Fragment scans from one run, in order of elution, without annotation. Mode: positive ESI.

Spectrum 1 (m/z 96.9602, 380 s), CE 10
m/e	68.4465	77.0979	84.2922
I(rel)	100	70	70

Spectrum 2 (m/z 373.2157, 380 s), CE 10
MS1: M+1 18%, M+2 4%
m/e	69.9207	83.9244	83.9671	109.8714	132.9066	133.8765	149.0733	179.8221	196.9206	199.7901	240.9362	276.8405	282.9094	295.8066	330.2380	332.8170	334.9814	338.9048	373.2155
I(rel)	6	7	6	7	14	6	6	6	8	24	6	8	7	6	6	7	6	10	100

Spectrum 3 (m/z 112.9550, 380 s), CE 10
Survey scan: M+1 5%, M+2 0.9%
m/e	51.1936	54.7835	106.6833
I(rel)	100	88	88

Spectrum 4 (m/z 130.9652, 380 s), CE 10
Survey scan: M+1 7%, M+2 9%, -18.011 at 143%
m/e	52.4854	64.8325	64.8427	76.2875	78.0417	85.4670	102.9557
I(rel)	12	12	13	100	12	13	16

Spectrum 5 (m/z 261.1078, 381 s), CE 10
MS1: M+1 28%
m/e	68.9012	84.9576	131.8604	135.9268	138.1691	157.8931	196.9146	212.1198	261.1105
I(rel)	22	32	22	55	22	26	27	19	100

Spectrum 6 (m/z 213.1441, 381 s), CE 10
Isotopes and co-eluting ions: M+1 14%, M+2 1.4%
m/e	74.0968	105.0787	129.0709	134.1578	184.0735
I(rel)	74	70	100	65	65

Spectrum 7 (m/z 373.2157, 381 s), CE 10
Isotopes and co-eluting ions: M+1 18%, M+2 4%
m/e	147.0703	237.8936	254.9525	255.0881	331.9764	341.8442	356.2934	366.3948	367.7279	373.2159
I(rel)	9	19	9	8	9	8	8	9	12	100

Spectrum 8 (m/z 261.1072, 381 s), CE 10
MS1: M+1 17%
m/e	54.0243	69.9208	72.9444	78.9932	89.8646	97.0534	99.9619	126.9341	148.8315	160.8671	162.1907	177.9704	181.0539	185.8283	198.1319	216.9792	217.7638	219.0488	219.2740	261.1101
I(rel)	16	42	15	13	15	22	18	18	16	22	13	16	42	17	13	13	49	13	13	100

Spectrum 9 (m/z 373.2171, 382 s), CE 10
m/e	110.0946	119.9712	134.9601	138.9215	178.9060	214.1257	249.8327	250.8426	256.1205	310.3641	338.2928	373.2138	373.2212
I(rel)	10	10	10	10	10	100	36	16	10	10	22	53	16

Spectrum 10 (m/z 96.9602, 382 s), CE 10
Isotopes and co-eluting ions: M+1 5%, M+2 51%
m/e	60.2108	80.1238
I(rel)	93	100

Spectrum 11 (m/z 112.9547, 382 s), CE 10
m/e	50.4939	54.2653	58.3385	68.8940	75.8072	82.6843	100.3559	105.7036
I(rel)	88	94	94	100	88	100	100	88

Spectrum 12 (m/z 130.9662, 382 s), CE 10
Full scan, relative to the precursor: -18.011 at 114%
m/e	61.5220	72.4457	101.9118	104.5340	110.1155	113.7762	121.5743	127.5313
I(rel)	44	47	44	44	50	100	69	47

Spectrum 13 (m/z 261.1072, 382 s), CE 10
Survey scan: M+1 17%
m/e	103.9364	108.0784	111.9012	114.9732	224.0450	235.8806	239.9623	242.9567	258.1154	261.1074
I(rel)	8	20	11	8	15	8	9	23	10	100

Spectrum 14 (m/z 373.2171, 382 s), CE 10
m/e	52.9288	54.9860	60.9798	81.0639	90.9519	117.8672	180.0345	212.9738	243.8665	244.7704	287.2845	333.8546	373.2155
I(rel)	14	12	14	13	12	13	19	18	14	23	15	16	100

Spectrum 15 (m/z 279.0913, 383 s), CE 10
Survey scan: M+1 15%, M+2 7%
m/e	73.9144	78.0416	101.0988	111.9905	112.1255	119.0878	150.9102	171.8633	173.0534	196.8307	197.0904	199.8572	201.0432	201.0501	205.1951	238.0102	240.9305	256.2043	279.0897
I(rel)	9	19	10	9	9	15	14	14	10	9	23	31	75	35	11	16	11	9	100

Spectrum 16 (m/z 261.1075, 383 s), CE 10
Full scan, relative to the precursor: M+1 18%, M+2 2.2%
m/e	51.0545	51.0631	85.9314	96.9609	131.0357	133.8946	174.9722	178.8978	227.7525	245.2292	261.1100
I(rel)	25	20	21	20	21	66	23	27	27	44	100

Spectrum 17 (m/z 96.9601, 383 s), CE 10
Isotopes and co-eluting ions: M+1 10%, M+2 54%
m/e	50.1409	55.9626	59.8857	68.4452	77.3982
I(rel)	100	58	58	62	62

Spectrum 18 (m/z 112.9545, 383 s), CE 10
m/e	68.9802	69.0290	78.1109	102.9724
I(rel)	93	100	100	93

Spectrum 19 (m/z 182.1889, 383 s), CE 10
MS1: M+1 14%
m/e	95.9724	97.9656	99.9341	100.9610	130.0717	153.8197	164.8948	182.1860
I(rel)	35	60	100	73	88	40	70	72

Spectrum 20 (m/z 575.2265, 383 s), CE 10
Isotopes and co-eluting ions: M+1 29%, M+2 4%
m/e	82.9413	113.9219	157.0994	206.1494	271.2029	281.0283	345.9442	408.4625	413.1718	415.0448	415.0713	501.3031	533.3066	575.2230
I(rel)	23	22	38	35	25	22	38	23	43	28	26	100	26	65

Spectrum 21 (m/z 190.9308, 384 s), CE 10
m/e	108.9365	109.0468	109.1022	134.0682
I(rel)	62	58	88	100

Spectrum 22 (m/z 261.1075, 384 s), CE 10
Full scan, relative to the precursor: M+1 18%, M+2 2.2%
m/e	69.8807	90.9547	102.0916	130.0884	135.9177	138.9414	160.8560	162.1044	166.0213	192.8326	204.1654	227.7358	232.8297	240.0271	243.8464	256.1953	261.1111
I(rel)	61	78	61	65	74	70	100	61	74	70	61	65	70	65	96	65	66

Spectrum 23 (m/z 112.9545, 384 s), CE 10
m/e	51.7045	61.5091	63.0938	65.1585	72.5948	104.0786
I(rel)	100	70	74	75	70	75

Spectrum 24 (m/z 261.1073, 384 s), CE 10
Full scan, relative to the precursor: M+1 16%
m/e	89.0940	114.1513	121.1013	127.1622	129.9239	147.1631	160.0781	182.8874	202.8581	212.1860	216.9775	221.9969	239.8513	245.1542	261.1080
I(rel)	9	12	20	25	10	43	10	9	20	24	9	11	9	20	100

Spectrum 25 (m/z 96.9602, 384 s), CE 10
m/e	67.7808	76.9375	81.4158	83.7213	90.9211
I(rel)	79	79	79	84	100

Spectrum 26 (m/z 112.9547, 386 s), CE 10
m/e	75.2506
I(rel)	100

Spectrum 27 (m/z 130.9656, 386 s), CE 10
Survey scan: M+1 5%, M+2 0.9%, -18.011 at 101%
m/e	69.9606	107.1171
I(rel)	100	82

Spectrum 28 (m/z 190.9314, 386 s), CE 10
m/e	72.7756	73.0697	82.1500	89.4584	91.9571	129.0685
I(rel)	59	63	67	59	100	67

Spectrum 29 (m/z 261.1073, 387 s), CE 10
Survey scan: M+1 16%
m/e	66.3597	73.2377	94.6656	113.3251	113.9053	217.9847	261.1078
I(rel)	23	23	22	21	32	21	100

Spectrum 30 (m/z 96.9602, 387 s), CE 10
m/e	71.6141	87.9805	88.3765
I(rel)	94	88	100

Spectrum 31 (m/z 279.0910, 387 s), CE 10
m/e	70.0793	75.0179	119.0489	136.8518	145.1025	149.9045	154.0731	155.8699	156.8895	171.8617	199.9994	201.0424	201.0482	202.0484	239.9666	263.8102	274.7572	279.0888
I(rel)	16	16	15	15	24	29	32	21	23	26	23	69	45	47	40	27	15	100

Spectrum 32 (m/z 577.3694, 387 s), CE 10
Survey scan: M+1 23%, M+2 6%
m/e	77.9996	145.0999	154.0338	173.1304	191.0837	271.2039	396.7861	415.3159	499.4195	523.3280	541.6893	577.3643
I(rel)	25	45	25	38	27	100	40	33	27	62	25	76

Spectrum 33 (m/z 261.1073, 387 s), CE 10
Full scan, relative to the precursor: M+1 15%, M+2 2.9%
m/e	133.0717	140.9856	159.0439	181.8352	186.2378	191.0598	211.8451	247.0747	254.2327	261.1104
I(rel)	21	17	35	100	12	21	13	22	14	15

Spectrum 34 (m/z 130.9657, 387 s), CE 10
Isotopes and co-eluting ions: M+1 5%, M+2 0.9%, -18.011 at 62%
m/e	51.6229	71.7360	99.1726	101.7048	102.2562	107.8134	111.4577	112.9532	121.2257	121.2556	121.2705	124.9021
I(rel)	2	14	2	2	2	2	27	3	100	2	4	13

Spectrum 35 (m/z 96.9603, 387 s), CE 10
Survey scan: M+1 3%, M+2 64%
m/e	64.5797	64.5917	69.4859	71.3265	73.7623	81.3459	82.9642	95.2086
I(rel)	5	5	78	5	5	100	4	5

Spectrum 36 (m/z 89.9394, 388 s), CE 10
m/e	61.0071	64.8043	66.9755	67.1116	73.9266	85.5927
I(rel)	87	100	75	95	70	75

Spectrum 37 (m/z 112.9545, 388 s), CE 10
m/e	63.0501	63.2116	79.1017	104.4177	107.2959
I(rel)	94	88	88	88	100

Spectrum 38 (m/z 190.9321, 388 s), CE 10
m/e	51.6951	72.2619	72.3864	94.4127	107.6912	159.1226	183.6594	186.6677
I(rel)	40	40	40	40	46	100	40	43

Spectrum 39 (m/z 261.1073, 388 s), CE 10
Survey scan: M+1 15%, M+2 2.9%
m/e	78.0102	125.8805	129.0688	133.9097	151.9243	160.8837	172.8580	205.0625	261.1067
I(rel)	21	23	29	33	50	28	69	89	100

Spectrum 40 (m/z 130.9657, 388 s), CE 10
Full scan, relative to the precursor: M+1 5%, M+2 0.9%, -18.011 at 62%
m/e	62.7676	64.8097	78.1946	80.6722	82.9157	83.2461	108.9863	126.3939
I(rel)	100	88	88	94	94	94	94	94

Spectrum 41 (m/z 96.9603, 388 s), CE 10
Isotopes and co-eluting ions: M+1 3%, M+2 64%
m/e	51.5360	56.1070	65.9885
I(rel)	45	100	42

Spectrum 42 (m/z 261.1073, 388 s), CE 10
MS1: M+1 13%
m/e	70.0772	78.9967	83.0229	145.8722	146.1033	146.1161	161.9778	217.0725	217.2335	229.1263	249.9847	261.1090
I(rel)	5	21	9	5	5	5	7	22	5	5	5	100

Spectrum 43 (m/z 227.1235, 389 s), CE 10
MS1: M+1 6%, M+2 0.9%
m/e	64.9267	117.9328	180.1730	201.0609	227.1225
I(rel)	16	19	29	55	100

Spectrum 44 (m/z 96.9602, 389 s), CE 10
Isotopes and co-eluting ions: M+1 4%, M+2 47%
m/e	56.3171	66.7487	68.8160	73.2003
I(rel)	88	100	88	88

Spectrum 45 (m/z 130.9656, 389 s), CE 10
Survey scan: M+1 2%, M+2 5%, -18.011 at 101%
m/e	56.2834	58.3800	102.9868	105.8676	113.9913
I(rel)	91	94	100	88	94

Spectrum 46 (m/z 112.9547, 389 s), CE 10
m/e	62.6816	82.7682	87.2756	100.3404
I(rel)	100	36	36	36

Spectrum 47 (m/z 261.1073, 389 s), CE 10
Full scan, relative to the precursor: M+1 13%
m/e	79.0549	80.0403	89.0836	93.9524	146.1283	147.1185	177.9924	181.9324	201.8847	254.8965	261.1097
I(rel)	6	4	4	4	4	12	4	7	9	10	100

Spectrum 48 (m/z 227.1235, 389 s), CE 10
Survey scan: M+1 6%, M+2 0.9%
m/e	65.0721	127.9707	196.7980	205.1252
I(rel)	18	41	18	100

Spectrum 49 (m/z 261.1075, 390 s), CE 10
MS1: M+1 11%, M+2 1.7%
m/e	157.8996	200.7697	249.1733	250.0198	261.1079
I(rel)	9	5	4	4	100

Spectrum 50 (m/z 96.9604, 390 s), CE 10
m/e	52.4590	54.4605	69.0570	73.5080	93.7162
I(rel)	7	7	8	8	100

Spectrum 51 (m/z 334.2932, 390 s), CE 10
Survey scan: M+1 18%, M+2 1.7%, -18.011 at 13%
m/e	68.0134	70.0159	70.0269	105.0328	109.9711	186.9657	192.0171	201.1601	216.8761	224.7805	233.9962	236.8182	255.0915	298.2719	316.2827	334.2914
I(rel)	23	23	23	41	22	23	25	30	38	23	75	31	42	31	27	100

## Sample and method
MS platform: Waters SYNAPT G2-S
